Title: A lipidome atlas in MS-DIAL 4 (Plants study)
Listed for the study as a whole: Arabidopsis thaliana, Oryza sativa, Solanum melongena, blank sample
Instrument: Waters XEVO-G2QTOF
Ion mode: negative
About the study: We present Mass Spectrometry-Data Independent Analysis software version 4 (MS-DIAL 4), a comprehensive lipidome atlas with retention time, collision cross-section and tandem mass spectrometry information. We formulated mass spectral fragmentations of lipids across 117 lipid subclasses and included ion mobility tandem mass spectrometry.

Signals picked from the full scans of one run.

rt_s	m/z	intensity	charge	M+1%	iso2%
179	759.4890	3.2e2	-	-	-
180	789.5139	6.0e2	1	42	-
181	947.4902	5.8e2	-	-	-
181	907.4459	4.1e2	-	-	-
181	828.5084	4.0e2	-	-	-
181	148.0533	3.2e2	-	-	-
181	823.4756	6.5e2	-	-	-
181	787.4991	6.2e2	-	-	-
181	850.4982	6.0e2	-	-	-
181	828.4937	5.5e2	-	-	-
181	888.4922	3.9e2	-	-	-
181	199.8055	3.4e2	-	-	-
181	410.1762	2.9e2	-	-	-
182	806.5185	5.6e2	-	-	-
182	948.4787	3.8e2	-	-	-
182	921.5799	3.5e2	-	-	-
182	872.5599	3.9e2	-	-	-
182	831.4974	3.0e2	-	-	-
182	952.5123	3.0e2	-	-	-
182	900.5676	2.9e2	-	-	-
182	920.5765	5.0e2	-	-	-
182	351.0731	3.2e2	-	-	-
182	282.2550	2.8e2	-	-	-
182	669.4570	2.4e2	-	-	-
183	859.5390	5.2e2	-	-	-
183	899.5766	3.5e2	-	-	-
183	121.0441	3.1e2	-	-	-
183	200.8599	3.4e2	-	-	-
183	671.4689	5.6e2	-	-	-
183	931.6006	3.1e2	-	-	-
183	777.4839	2.4e2	1	72	-
183	106.0381	2.9e2	-	-	-
184	195.8104	4.6e2	-	-	-
184	936.5634	4.4e2	-	-	-
184	948.5979	4.2e2	-	-	-
184	669.4421	4.2e2	-	-	-
184	759.4761	2.8e2	-	-	-
184	811.5369	3.8e2	-	-	-
184	124.0543	3.6e2	-	-	-
185	119.0230	5.4e2	-	-	-
